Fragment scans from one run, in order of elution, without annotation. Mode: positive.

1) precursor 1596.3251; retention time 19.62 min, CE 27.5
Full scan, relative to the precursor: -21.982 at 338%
LARGE (>30%) at m/z 873.6985.
MEDIUM (5-30%) at m/z 120.1737; 126.8750; 133.2060; 177.5261; 195.1128; 213.3513; 216.8035; 269.2725; 321.2721; 379.4174; 434.8755; 662.9913; 671.4644.

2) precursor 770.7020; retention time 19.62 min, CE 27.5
LARGE (>30%) at m/z 57.0704; 71.0605; 91.9480; 91.9533; 146.1417; 166.1932; 332.9962; 524.4628; 525.4686; 579.1483.

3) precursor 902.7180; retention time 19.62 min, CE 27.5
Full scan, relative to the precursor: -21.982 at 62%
LARGE (>30%) at m/z 91.9519; 902.7133.
MEDIUM (5-30%) at m/z 68.0460; 215.0705; 279.9766; 372.1079; 727.7241.

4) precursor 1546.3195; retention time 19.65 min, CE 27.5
LARGE (>30%) at m/z 797.6639; 798.6696; 823.6818; 824.6854.
MEDIUM (5-30%) at m/z 519.4457; 521.4596; 541.4236; 542.4313; 543.4432; 544.4439; 601.5217; 623.5073; 745.6398; 746.6351; 771.6472; 772.6537.
SMALL (<5%) at m/z 520.4526; 624.5118.

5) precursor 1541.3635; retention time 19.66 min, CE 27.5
LARGE (>30%) at m/z 123.1175; 183.1750; 467.4095; 495.4446; 519.4408; 520.4460; 521.4565; 522.4587; 547.4707; 549.4908; 601.5161; 602.5239; 1117.5532.
MEDIUM (5-30%) at m/z 140.5004; 162.0134; 194.3189; 202.6095; 296.3922.

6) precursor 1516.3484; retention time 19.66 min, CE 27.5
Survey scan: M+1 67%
LARGE (>30%) at m/z 467.4049; 495.4395; 523.4742; 536.3492; 575.5045.
MEDIUM (5-30%) at m/z 171.3817; 326.1515; 331.5246; 356.2073; 496.4448; 519.4363; 652.7306; 1210.1587.

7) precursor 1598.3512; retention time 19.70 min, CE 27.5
LARGE (>30%) at m/z 797.6684; 798.6684; 823.6804; 824.6855.
MEDIUM (5-30%) at m/z 475.8892; 519.4442; 541.4286; 543.4407; 547.4710; 600.9077; 623.5041; 750.6511; 817.4739; 849.6996; 850.7002; 875.7147; 978.3998; 1034.5929.

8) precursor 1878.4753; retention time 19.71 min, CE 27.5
LARGE (>30%) at m/z 925.7262; 975.7449; 976.7429.
MEDIUM (5-30%) at m/z 337.2760; 351.2326; 645.4909; 646.4891; 671.5035; 695.5037; 926.7404; 1776.1207.
SMALL (<5%) at m/z 167.7134; 263.9067.

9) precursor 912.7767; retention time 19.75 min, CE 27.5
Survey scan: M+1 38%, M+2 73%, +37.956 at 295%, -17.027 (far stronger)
LARGE (>30%) at m/z 91.9493.
MEDIUM (5-30%) at m/z 69.9791; 91.9557; 117.9226; 290.3519; 320.0964; 609.7795; 699.2076; 900.2292.

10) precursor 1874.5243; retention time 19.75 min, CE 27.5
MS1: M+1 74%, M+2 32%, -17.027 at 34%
LARGE (>30%) at m/z 141.3524; 203.1807; 216.4960; 242.7451; 272.3194; 327.9786; 339.2888; 377.0117; 417.7638; 613.4242; 649.5270; 936.2745; 1263.0873.

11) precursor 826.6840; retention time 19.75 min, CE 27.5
LARGE (>30%) at m/z 91.9500; 826.6833.
MEDIUM (5-30%) at m/z 113.0582; 163.1663; 298.2634; 551.8854; 585.6920; 644.0381.

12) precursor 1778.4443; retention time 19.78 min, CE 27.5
LARGE (>30%) at m/z 875.7159; 925.7276; 926.7324.
MEDIUM (5-30%) at m/z 573.4907; 595.4746; 599.5056; 621.4905; 622.4931; 623.5071; 643.4711; 645.4855; 647.5031; 849.6906; 876.7130; 951.7521; 952.7499; 1543.7970.
SMALL (<5%) at m/z 706.2034.

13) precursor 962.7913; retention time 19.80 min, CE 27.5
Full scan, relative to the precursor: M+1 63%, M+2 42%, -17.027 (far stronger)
LARGE (>30%) at m/z 91.9482; 91.9549; 449.1396.
MEDIUM (5-30%) at m/z 327.0352; 471.0502; 527.7288; 691.2524.

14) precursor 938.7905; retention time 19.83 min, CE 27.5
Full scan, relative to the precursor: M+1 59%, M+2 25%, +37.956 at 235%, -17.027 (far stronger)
LARGE (>30%) at m/z 91.9519.
MEDIUM (5-30%) at m/z 71.8951; 231.0706; 251.2564; 310.9318; 451.2907; 649.1367.

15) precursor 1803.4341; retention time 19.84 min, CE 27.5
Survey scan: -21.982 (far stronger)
LARGE (>30%) at m/z 194.1879; 288.5630; 332.2788; 413.0735; 471.6297; 600.5087; 700.4242; 909.3075; 949.7235; 975.7681; 1298.6215; 1757.3926.

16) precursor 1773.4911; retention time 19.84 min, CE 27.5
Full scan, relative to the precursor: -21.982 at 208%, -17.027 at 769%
LARGE (>30%) at m/z 599.5052.
MEDIUM (5-30%) at m/z 122.5773; 161.1331; 173.7701; 224.6507; 241.3908; 547.4599; 549.4921; 575.5040; 725.5893.

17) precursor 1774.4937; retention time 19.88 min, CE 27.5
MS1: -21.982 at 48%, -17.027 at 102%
LARGE (>30%) at m/z 549.4924; 599.5042; 600.5117.
MEDIUM (5-30%) at m/z 135.1163; 145.1006; 148.0846; 247.6052; 254.8230; 263.2375; 347.1645; 367.0207; 419.4955; 492.3049; 1083.5081; 1136.9429; 1556.8926.

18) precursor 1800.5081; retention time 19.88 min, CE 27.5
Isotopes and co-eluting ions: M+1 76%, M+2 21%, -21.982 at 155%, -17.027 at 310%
LARGE (>30%) at m/z 575.5040; 599.5082; 600.5096.
MEDIUM (5-30%) at m/z 131.0860; 131.8177; 142.8064; 213.9024; 263.2389; 311.2616; 324.7866; 414.3163; 593.6994; 1520.1813.

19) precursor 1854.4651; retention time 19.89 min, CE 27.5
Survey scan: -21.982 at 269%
LARGE (>30%) at m/z 421.5764; 464.6855; 493.5474; 671.5044; 677.8428; 869.4053; 975.7433.
MEDIUM (5-30%) at m/z 135.0547; 174.3674; 182.9068; 211.6878.

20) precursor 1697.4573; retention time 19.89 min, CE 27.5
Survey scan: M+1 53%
LARGE (>30%) at m/z 117.3376; 142.1981; 148.9170; 155.3203; 156.3448; 257.1249; 284.1758; 388.7037; 408.2867; 599.5063; 705.2846; 929.5396.

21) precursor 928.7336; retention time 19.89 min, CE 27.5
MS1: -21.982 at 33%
LARGE (>30%) at m/z 91.9477; 91.9537; 928.7390.
MEDIUM (5-30%) at m/z 98.0296; 224.8455; 232.0773; 458.2440; 603.8521; 654.0285.

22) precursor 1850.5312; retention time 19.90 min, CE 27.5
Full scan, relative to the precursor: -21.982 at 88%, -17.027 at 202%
LARGE (>30%) at m/z 599.5167; 902.7256.
MEDIUM (5-30%) at m/z 159.8614; 204.1284; 227.0984; 229.9115; 233.1978; 245.2900; 272.7509; 516.8189; 602.8953; 611.6464; 901.7350; 907.6197; 916.2964; 1101.2588.

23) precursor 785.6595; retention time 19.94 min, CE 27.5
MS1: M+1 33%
LARGE (>30%) at m/z 91.9528; 184.0740; 785.6642.
MEDIUM (5-30%) at m/z 61.9742; 95.0865; 158.1182; 379.1615; 521.4597; 523.4812; 537.1369; 619.9656.

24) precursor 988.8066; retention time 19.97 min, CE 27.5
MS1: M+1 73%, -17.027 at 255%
LARGE (>30%) at m/z 91.9500.
MEDIUM (5-30%) at m/z 93.8804; 96.1259; 182.0256; 397.8730; 495.9473; 649.3021; 724.8178; 739.2990.

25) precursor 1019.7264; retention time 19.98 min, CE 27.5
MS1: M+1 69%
LARGE (>30%) at m/z 951.7462.
MEDIUM (5-30%) at m/z 81.0698; 91.9493; 91.9542; 195.8367; 270.0115; 326.7366; 376.8498; 532.7513; 539.8843; 586.2046; 625.5201; 647.4992; 669.4807; 951.5709.
SMALL (<5%) at m/z 92.1074.

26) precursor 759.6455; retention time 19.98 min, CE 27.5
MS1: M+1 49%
LARGE (>30%) at m/z 91.9495; 184.0741; 759.6490.
MEDIUM (5-30%) at m/z 75.8910; 109.1020; 185.0772; 257.0409; 276.1927.

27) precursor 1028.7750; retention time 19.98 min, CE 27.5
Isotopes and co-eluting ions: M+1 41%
LARGE (>30%) at m/z 86.8950; 91.9503; 325.2091; 433.9274; 968.1549; 1028.7617.

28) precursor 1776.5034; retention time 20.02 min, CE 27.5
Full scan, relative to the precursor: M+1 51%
LARGE (>30%) at m/z 597.4928; 599.5075; 600.5110; 601.5183.
MEDIUM (5-30%) at m/z 135.1169; 147.1173; 149.1326; 163.1485; 165.6370; 243.9133; 263.2376; 428.0055; 575.5073; 576.5104; 1372.0922.

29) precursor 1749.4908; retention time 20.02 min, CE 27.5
LARGE (>30%) at m/z 573.4902; 575.5067; 597.4922; 599.5054; 601.5220.
MEDIUM (5-30%) at m/z 121.1011; 135.1165; 163.1484; 245.2241; 263.2383; 463.7834; 473.3207; 576.5120; 598.4962; 600.5112; 1207.8893; 1546.4797.

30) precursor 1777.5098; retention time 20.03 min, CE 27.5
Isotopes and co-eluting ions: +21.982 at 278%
LARGE (>30%) at m/z 402.7012; 599.5093; 600.5093; 601.5197.
MEDIUM (5-30%) at m/z 123.1169; 129.9597; 137.1320; 201.5741; 219.6411; 385.3762.

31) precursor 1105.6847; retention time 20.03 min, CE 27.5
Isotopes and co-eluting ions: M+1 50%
LARGE (>30%) at m/z 90.9768; 91.9541; 158.9648; 226.9522.
MEDIUM (5-30%) at m/z 113.1528; 139.1235; 147.9054; 230.7865.

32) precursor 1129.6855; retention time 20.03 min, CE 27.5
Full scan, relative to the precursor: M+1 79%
LARGE (>30%) at m/z 90.9772; 91.9529; 158.9645.
MEDIUM (5-30%) at m/z 92.9289; 139.1313; 315.7996; 497.1464; 698.8187; 781.6290; 901.9975; 959.5209.

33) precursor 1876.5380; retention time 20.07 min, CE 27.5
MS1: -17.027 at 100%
LARGE (>30%) at m/z 133.1018; 143.6801; 144.5436; 161.1583; 178.7334; 179.3762; 217.1978; 246.2674; 272.8673; 359.8885; 519.0869; 858.6320.

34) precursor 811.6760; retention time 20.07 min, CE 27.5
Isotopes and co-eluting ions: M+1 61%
LARGE (>30%) at m/z 91.9471; 91.9535; 184.0743; 811.6852.
MEDIUM (5-30%) at m/z 57.9419; 69.9931; 103.9401; 444.9881; 589.5289.

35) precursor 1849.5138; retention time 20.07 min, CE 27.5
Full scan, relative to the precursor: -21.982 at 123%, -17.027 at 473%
LARGE (>30%) at m/z 137.4345; 142.0376; 183.5737; 331.3918; 375.5236; 445.4254; 570.9612; 686.8016.

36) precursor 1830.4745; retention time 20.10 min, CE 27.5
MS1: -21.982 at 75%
LARGE (>30%) at m/z 901.7296; 951.7450; 952.7477.
MEDIUM (5-30%) at m/z 220.9108; 327.2345; 623.5005; 647.5067; 648.5100; 669.4933; 731.3361; 875.7092; 902.7334; 925.7263; 926.7362; 927.7426; 928.7594; 977.7597; 978.7597.

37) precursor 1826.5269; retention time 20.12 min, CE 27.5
LARGE (>30%) at m/z 125.6035; 126.9477; 145.8876; 154.4508; 192.6044; 195.1930; 263.2380; 337.2787; 409.3925; 532.9469; 570.9720; 601.5230; 623.5121; 970.1560; 1106.3740; 1281.3530; 1391.3306; 1807.2736.

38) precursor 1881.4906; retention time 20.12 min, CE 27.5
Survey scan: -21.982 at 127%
LARGE (>30%) at m/z 185.3502; 191.3004; 207.0231; 230.1770; 233.5868; 250.2090; 267.2005; 277.9706; 404.1602; 496.2211; 550.4869; 662.4277; 815.1685; 951.7402; 1016.2414; 1384.0798; 1415.1665; 1784.5989.

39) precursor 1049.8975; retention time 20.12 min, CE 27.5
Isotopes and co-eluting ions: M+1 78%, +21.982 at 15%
LARGE (>30%) at m/z 184.0740.
MEDIUM (5-30%) at m/z 86.0966; 91.9526; 125.0001.
SMALL (<5%) at m/z 517.7466; 580.8417; 678.6738.

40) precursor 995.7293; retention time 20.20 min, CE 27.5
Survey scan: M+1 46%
LARGE (>30%) at m/z 927.7428.
MEDIUM (5-30%) at m/z 76.0587; 91.9506; 91.9555; 288.0624; 297.0912; 315.1413; 339.2906; 601.5193; 623.5017; 645.4814; 647.4951; 932.9352.
SMALL (<5%) at m/z 408.1852.

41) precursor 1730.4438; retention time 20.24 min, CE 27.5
LARGE (>30%) at m/z 851.7126; 901.7281; 902.7309; 927.7437; 928.7471.
MEDIUM (5-30%) at m/z 575.5059; 597.4901; 601.5223; 621.4902; 623.5053; 645.4868; 646.4923; 647.5007; 825.6919; 826.7000; 852.7139; 953.7612; 954.7620.

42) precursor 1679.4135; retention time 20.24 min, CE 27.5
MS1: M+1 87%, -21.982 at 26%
LARGE (>30%) at m/z 901.7289; 902.7314; 927.7438; 928.7473.
MEDIUM (5-30%) at m/z 549.4877; 575.5006; 576.5085; 577.5109; 597.4907; 601.5232; 602.5272; 621.4908; 623.5028; 645.4868; 646.4949; 647.5079; 799.6857; 800.6895.

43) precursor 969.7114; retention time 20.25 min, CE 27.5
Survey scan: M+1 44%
LARGE (>30%) at m/z 91.9524; 901.7279.
MEDIUM (5-30%) at m/z 88.1088; 225.1858; 300.0855; 398.7680; 404.8174; 609.2861; 621.4902; 645.4885.

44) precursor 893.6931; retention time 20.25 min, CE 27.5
LARGE (>30%) at m/z 91.9512; 825.6960.
MEDIUM (5-30%) at m/z 65.7898; 67.2833; 68.8312; 72.1085; 73.4654; 105.7377; 141.5824; 279.8714; 317.3972; 337.5663.

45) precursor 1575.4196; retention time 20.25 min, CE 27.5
LARGE (>30%) at m/z 142.0437; 329.6102; 522.4616; 523.4645; 550.4872; 622.0236; 799.6767; 825.6949; 857.3468; 932.7842; 1510.1514.

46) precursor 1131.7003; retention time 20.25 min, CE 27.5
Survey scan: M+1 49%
LARGE (>30%) at m/z 90.9770; 91.9527; 158.9645.
MEDIUM (5-30%) at m/z 96.1171; 133.9595; 226.9511; 735.8769; 1129.7501.

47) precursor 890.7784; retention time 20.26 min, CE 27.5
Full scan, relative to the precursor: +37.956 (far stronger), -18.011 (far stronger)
LARGE (>30%) at m/z 81.0702; 83.0856; 91.9482; 91.9542; 95.0857; 209.9950; 264.2709; 432.8254; 461.1046; 577.5225; 635.8293.

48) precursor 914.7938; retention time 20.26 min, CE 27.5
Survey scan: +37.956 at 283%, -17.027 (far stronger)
LARGE (>30%) at m/z 91.9507; 264.2690.
MEDIUM (5-30%) at m/z 231.1108; 256.9498; 433.9217; 711.8727.

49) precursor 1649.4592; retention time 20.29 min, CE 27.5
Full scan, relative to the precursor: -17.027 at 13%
LARGE (>30%) at m/z 521.4579; 547.4722; 549.4892; 573.4899; 574.4940; 575.5049; 576.5090; 601.5197; 602.5254.
MEDIUM (5-30%) at m/z 121.1015; 135.1171; 263.2394; 495.4417; 523.4756; 548.4751; 550.4955; 577.5246; 603.5320.

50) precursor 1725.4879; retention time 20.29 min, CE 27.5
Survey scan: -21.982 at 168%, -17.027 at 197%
LARGE (>30%) at m/z 549.4901; 575.5069; 601.5247.
MEDIUM (5-30%) at m/z 121.1014; 135.1164; 175.1477; 203.1802; 239.0951; 263.2384; 269.2282; 313.2756; 337.2749; 339.2897; 573.4858; 688.5256; 990.8862; 1106.8304; 1451.1378.

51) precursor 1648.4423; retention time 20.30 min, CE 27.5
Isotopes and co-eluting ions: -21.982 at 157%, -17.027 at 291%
LARGE (>30%) at m/z 121.1014; 182.1268; 200.0712; 225.6736; 318.2570; 334.5867; 390.6778; 402.6204; 575.5064; 576.5885; 599.5180; 601.5258; 614.1743; 1006.1224; 1323.2925; 1635.0414.
MEDIUM (5-30%) at m/z 152.6529.

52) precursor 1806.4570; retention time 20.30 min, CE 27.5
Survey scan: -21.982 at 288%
LARGE (>30%) at m/z 575.5091; 576.5134; 601.5204; 602.5253; 901.7271; 927.7501.
MEDIUM (5-30%) at m/z 133.1010; 135.1168; 149.1329; 337.2754; 339.2917; 437.7939; 534.3859; 541.4701; 599.5056; 600.5099; 1198.9720; 1421.4742.

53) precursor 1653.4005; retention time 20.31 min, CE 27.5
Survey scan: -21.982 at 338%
LARGE (>30%) at m/z 576.5106; 602.5223; 901.7246; 902.7347.
MEDIUM (5-30%) at m/z 481.7844; 493.4242; 497.7780; 522.1149; 523.4692; 574.4956; 575.5046; 577.5159; 601.4998; 603.5302; 801.0043; 813.5556; 1206.1295; 1221.1715.

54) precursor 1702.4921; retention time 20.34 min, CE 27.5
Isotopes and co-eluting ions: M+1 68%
LARGE (>30%) at m/z 575.5050; 576.5087; 599.5052; 601.5206.
MEDIUM (5-30%) at m/z 121.1015; 123.1171; 135.1173; 239.2372; 245.2271; 263.2373; 547.4733; 548.4787; 549.4895; 550.4927; 573.4895; 574.4932; 600.5078; 602.5237.

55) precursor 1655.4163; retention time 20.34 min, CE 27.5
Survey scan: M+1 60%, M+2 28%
LARGE (>30%) at m/z 877.7268; 878.7332; 903.7435; 904.7447.
MEDIUM (5-30%) at m/z 575.5064; 597.4932; 598.4910; 599.5118; 621.4931; 622.4932; 623.5090; 773.6675; 799.6824; 800.6943; 825.7009; 826.7043; 851.7191; 852.7157.

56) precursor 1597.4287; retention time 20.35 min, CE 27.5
LARGE (>30%) at m/z 119.8085; 203.8085; 213.5647; 250.3168; 575.5059; 879.9648; 1056.3739; 1135.0487; 1286.8086.

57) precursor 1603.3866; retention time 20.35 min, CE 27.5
LARGE (>30%) at m/z 311.1721; 432.1269; 465.4180; 851.7151; 852.7175; 1078.1355; 1484.5649.
MEDIUM (5-30%) at m/z 115.4443; 139.9936; 165.5606; 175.9946; 192.8246; 346.4634.

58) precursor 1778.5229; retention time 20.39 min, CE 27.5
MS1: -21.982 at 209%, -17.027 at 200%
LARGE (>30%) at m/z 575.5057; 577.5190; 599.5054.
MEDIUM (5-30%) at m/z 123.1166; 131.0855; 135.1170; 137.1322; 263.2375; 313.2772; 339.2907; 576.5130; 578.5276; 600.5074; 601.5198; 602.5245; 623.5057; 625.5222; 649.5214.

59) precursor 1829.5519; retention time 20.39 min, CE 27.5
LARGE (>30%) at m/z 599.5057; 601.5187; 603.5322.
MEDIUM (5-30%) at m/z 133.1011; 135.1167; 149.1328; 263.2377; 265.2538; 337.2744; 339.2902; 575.5059; 600.5083; 602.5247; 625.5244; 627.5381; 649.5236; 650.5281; 651.5359.

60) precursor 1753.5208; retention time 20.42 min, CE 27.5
LARGE (>30%) at m/z 575.5049; 599.5052; 600.5092; 601.5204; 602.5243.
MEDIUM (5-30%) at m/z 121.1015; 123.1172; 135.1172; 149.1330; 163.1485; 245.2270; 263.2378; 265.2530; 337.2735; 339.2899; 573.4898; 576.5085; 577.5206.

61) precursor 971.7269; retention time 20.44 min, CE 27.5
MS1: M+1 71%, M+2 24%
LARGE (>30%) at m/z 903.7462.
MEDIUM (5-30%) at m/z 91.9486; 91.9548; 541.3292; 599.4994; 601.5192; 621.4846; 623.4994.
SMALL (<5%) at m/z 81.0704; 95.0856; 102.1357; 109.1017; 161.0514; 253.1364; 333.8599; 546.7691.

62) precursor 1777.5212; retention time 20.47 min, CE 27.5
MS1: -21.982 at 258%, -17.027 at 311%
LARGE (>30%) at m/z 575.5053; 577.5203; 599.5066.
MEDIUM (5-30%) at m/z 135.1170; 175.1475; 280.7638; 307.3554; 354.6100; 359.9480; 477.8740; 601.5209; 623.5105; 649.5228; 942.3647; 942.5960; 1410.1898.

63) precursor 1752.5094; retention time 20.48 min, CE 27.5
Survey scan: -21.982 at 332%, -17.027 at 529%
LARGE (>30%) at m/z 123.0804; 135.1523; 136.1775; 167.8580; 195.8950; 196.4443; 306.3302; 376.0459; 429.9527; 437.7888; 575.5096; 577.5243; 617.8172; 992.3454; 1668.6895.

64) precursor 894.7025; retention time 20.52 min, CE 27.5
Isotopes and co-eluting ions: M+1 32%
LARGE (>30%) at m/z 91.9516; 264.2699.
MEDIUM (5-30%) at m/z 69.0916; 82.0623; 95.0858; 128.9455; 265.2726; 276.0541; 328.1553; 350.2246; 494.9150; 582.5291.

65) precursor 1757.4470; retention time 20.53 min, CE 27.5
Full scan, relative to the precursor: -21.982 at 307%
LARGE (>30%) at m/z 134.6627; 159.0408; 198.4137; 323.5453; 901.7225; 927.7463; 1013.3944; 1649.2136.

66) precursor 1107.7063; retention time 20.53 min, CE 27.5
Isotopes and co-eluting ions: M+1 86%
LARGE (>30%) at m/z 90.9771; 91.9495; 158.9646.
MEDIUM (5-30%) at m/z 109.1283; 219.1737; 226.9527; 279.9076; 557.5346; 668.9565; 694.8818; 723.6487; 893.4454; 903.7393.

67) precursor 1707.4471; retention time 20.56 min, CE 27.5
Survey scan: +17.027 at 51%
LARGE (>30%) at m/z 151.7902; 214.9063; 222.9077; 320.8475; 643.8726; 877.7354; 878.7413.
MEDIUM (5-30%) at m/z 118.9290; 120.2322; 121.6415; 125.2220; 133.9358; 143.7269.

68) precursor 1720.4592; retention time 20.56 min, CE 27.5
LARGE (>30%) at m/z 839.7170; 865.7366; 866.7363; 877.7331; 878.7350; 903.7440; 904.7505; 929.7648; 930.7725.
MEDIUM (5-30%) at m/z 137.9881; 146.2103; 225.6232; 247.4792; 425.2906; 486.0012; 599.5084; 840.7155; 846.6552.

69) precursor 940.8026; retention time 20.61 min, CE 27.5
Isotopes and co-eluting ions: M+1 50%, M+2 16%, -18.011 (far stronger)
LARGE (>30%) at m/z 91.9533.
MEDIUM (5-30%) at m/z 111.8658; 118.8833; 154.0415; 371.0844.

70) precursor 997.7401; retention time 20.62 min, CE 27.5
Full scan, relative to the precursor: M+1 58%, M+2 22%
LARGE (>30%) at m/z 929.7586.
MEDIUM (5-30%) at m/z 69.0703; 91.9495; 382.9349; 458.4300; 501.3907; 597.4872; 625.5176; 647.4983; 664.6154; 673.5276; 760.8220.

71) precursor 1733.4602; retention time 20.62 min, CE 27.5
LARGE (>30%) at m/z 575.5071; 576.5089; 603.5375; 604.5392.
MEDIUM (5-30%) at m/z 135.1164; 247.2417; 265.2520; 345.4736; 577.5131; 578.5246; 823.8522; 834.7689; 868.2825; 877.7327; 901.7336; 903.7380; 915.2992; 1276.4989.

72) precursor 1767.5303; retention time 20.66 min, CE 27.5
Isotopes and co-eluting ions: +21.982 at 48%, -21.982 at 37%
LARGE (>30%) at m/z 955.7707.
MEDIUM (5-30%) at m/z 130.1691; 156.1637; 163.8475; 223.2399; 254.4061; 277.9692; 334.3414; 410.6927; 524.0239; 699.2966; 699.5388; 749.9704; 834.7535.

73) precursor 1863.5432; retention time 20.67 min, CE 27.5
LARGE (>30%) at m/z 155.0935; 205.0392; 214.7564; 225.5804; 394.0066; 403.4779; 752.4236; 929.7637; 936.4876; 955.7747; 956.7827; 966.9178; 981.7999.

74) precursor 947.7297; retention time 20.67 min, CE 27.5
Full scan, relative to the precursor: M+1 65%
LARGE (>30%) at m/z 91.9530; 879.7427.
MEDIUM (5-30%) at m/z 575.5051; 597.4862; 625.5154.

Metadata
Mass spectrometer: Thermo Q Exactive Orbitrap
Run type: pooled QC
Sample: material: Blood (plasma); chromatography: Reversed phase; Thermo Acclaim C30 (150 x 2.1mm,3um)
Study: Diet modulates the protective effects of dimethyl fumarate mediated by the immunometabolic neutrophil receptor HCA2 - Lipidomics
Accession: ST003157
